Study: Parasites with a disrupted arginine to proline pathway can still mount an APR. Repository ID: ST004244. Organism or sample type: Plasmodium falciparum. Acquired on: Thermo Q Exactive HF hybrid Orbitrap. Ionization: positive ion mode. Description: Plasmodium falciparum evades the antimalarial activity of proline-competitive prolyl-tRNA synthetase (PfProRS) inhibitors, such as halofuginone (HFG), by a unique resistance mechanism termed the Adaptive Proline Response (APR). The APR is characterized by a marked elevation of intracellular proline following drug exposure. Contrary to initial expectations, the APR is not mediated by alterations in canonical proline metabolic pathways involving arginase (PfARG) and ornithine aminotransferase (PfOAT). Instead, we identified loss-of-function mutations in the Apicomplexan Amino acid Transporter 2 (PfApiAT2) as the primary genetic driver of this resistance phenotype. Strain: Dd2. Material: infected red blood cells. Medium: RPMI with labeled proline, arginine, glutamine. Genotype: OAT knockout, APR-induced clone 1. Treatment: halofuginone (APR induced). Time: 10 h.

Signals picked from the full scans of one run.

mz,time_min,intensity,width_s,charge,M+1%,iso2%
101.071,5.21,5.8e5,8,1,7,-
173.021,5.21,4.1e5,1,-,-,-
623.502,5.22,1.0e6,3,1,40,-
651.534,5.22,7.0e5,3,1,48,-
690.506,5.22,5.8e5,3,1,42,-
625.518,5.22,2.7e6,3,1,45,-
627.534,5.23,1.9e6,3,1,43,4
788.542,5.23,1.4e6,3,-,-,-
791.561,5.23,1.3e6,3,-,-,-
776.551,5.23,9.2e5,3,-,-,-
774.535,5.23,5.8e5,3,-,-,-
653.550,5.23,5.7e5,3,1,49,-
598.491,5.23,5.2e5,3,-,-,-
339.289,5.23,1.9e6,3,1,23,3
173.021,5.23,7.4e5,2,-,-,-
337.273,5.23,6.8e5,3,1,19,-
98.984,5.23,5.2e5,3,-,-,-
313.273,5.23,3.9e5,3,1,32,-
261.037,5.24,5.5e5,2,-,-,-
790.558,5.24,2.7e6,3,-,-,-
775.547,5.24,2.1e6,3,-,-,-
773.532,5.24,1.2e6,3,-,-,-
597.488,5.24,1.1e6,3,-,-,-
771.515,5.24,8.5e5,3,1,43,-
449.148,5.24,6.5e5,3,1,26,-
789.546,5.24,5.5e5,3,-,-,-
762.526,5.24,5.4e5,3,1,42,-
777.564,5.24,5.2e5,3,1,60,22
573.487,5.24,2.1e6,3,1,43,-
749.531,5.24,2.0e6,3,1,44,11
764.542,5.24,1.9e6,3,1,48,-
549.488,5.24,1.5e6,3,1,38,6
591.535,5.24,1.5e6,3,1,44,-
589.519,5.24,1.1e6,3,1,41,-
794.591,5.24,1.1e6,4,1,46,-
563.503,5.24,8.6e5,3,-,-,-
747.517,5.24,8.3e5,3,1,52,-
493.389,5.24,8.1e5,3,1,34,-
268.104,5.24,7.3e5,7,-,-,-
467.373,5.24,7.2e5,3,1,31,-
466.175,5.24,6.9e5,3,1,23,-
629.551,5.24,4.6e5,4,-,-,-
198.185,5.25,2.6e6,4,-,-,-
158.027,5.26,1.8e6,2,-,-,-
100.076,5.27,2.5e6,3,-,-,-
137.046,5.28,2.7e6,4,-,-,-
616.176,5.28,7.1e5,11,1,37,7
165.113,5.28,5.4e5,2,-,-,-
283.175,5.28,4.7e5,5,1,14,-
186.222,5.28,1.8e6,6,-,-,-
250.988,5.28,1.0e6,2,-,-,-
172.956,5.28,7.4e5,1,-,-,-
195.088,5.28,7.0e5,2,-,-,-
300.201,5.28,6.2e5,5,1,14,-
102.128,5.28,5.4e5,3,-,-,-
196.170,5.29,2.4e6,7,-,-,-
198.185,5.30,3.4e6,3,-,-,-
100.076,5.30,2.6e6,1,-,-,-
102.128,5.31,6.5e5,5,-,-,-
198.185,5.32,3.8e6,2,-,-,-
100.076,5.32,2.8e6,1,-,-,-
186.222,5.32,1.4e6,2,-,-,-
118.065,5.32,7.4e5,6,-,-,-
137.046,5.32,2.0e6,2,-,-,-
98.512,5.32,1.3e6,3,-,-,-
182.985,5.32,8.5e5,2,-,-,-
196.170,5.34,2.7e6,5,-,-,-
186.222,5.34,1.3e6,10,-,-,-
195.088,5.34,9.3e5,4,-,-,-
198.185,5.35,3.9e6,1,-,-,-
100.076,5.35,3.1e6,5,-,-,-
137.046,5.35,1.8e6,2,-,-,-
89.507,5.35,5.2e5,1,-,-,-
216.085,5.36,1.1e6,8,-,-,-
172.956,5.37,1.5e6,5,-,-,-
182.985,5.37,1.4e6,3,1,6,-
110.020,5.37,1.4e6,5,-,-,-
158.027,5.39,2.1e6,6,-,-,-
141.000,5.39,7.6e5,25,-,-,-
102.128,5.39,6.4e5,2,-,-,-
74.096,5.40,1.6e6,21,-,-,-
250.988,5.44,1.5e6,8,-,-,-
265.003,5.44,4.6e5,17,-,-,-
158.027,5.44,1.9e6,3,-,-,-
279.093,5.45,1.2e6,14,-,-,-
198.185,5.46,4.0e6,8,-,-,-
182.985,5.46,1.5e6,5,-,-,-
195.088,5.46,1.0e6,9,1,10,-
102.128,5.46,6.3e5,7,-,-,-
284.099,5.47,1.2e6,2,-,-,-
250.988,5.47,1.8e6,6,1,3,-
296.045,5.47,4.3e5,8,-,-,-
100.076,5.48,2.9e6,5,-,-,-
196.170,5.48,2.9e6,6,-,-,-
172.133,5.48,1.0e6,14,-,-,-
98.512,5.48,1.8e6,6,-,-,-
182.985,5.48,1.8e6,2,-,-,-
172.956,5.48,1.5e6,2,-,-,-
158.027,5.49,1.8e6,3,-,-,-
118.065,5.50,8.1e5,12,-,-,-
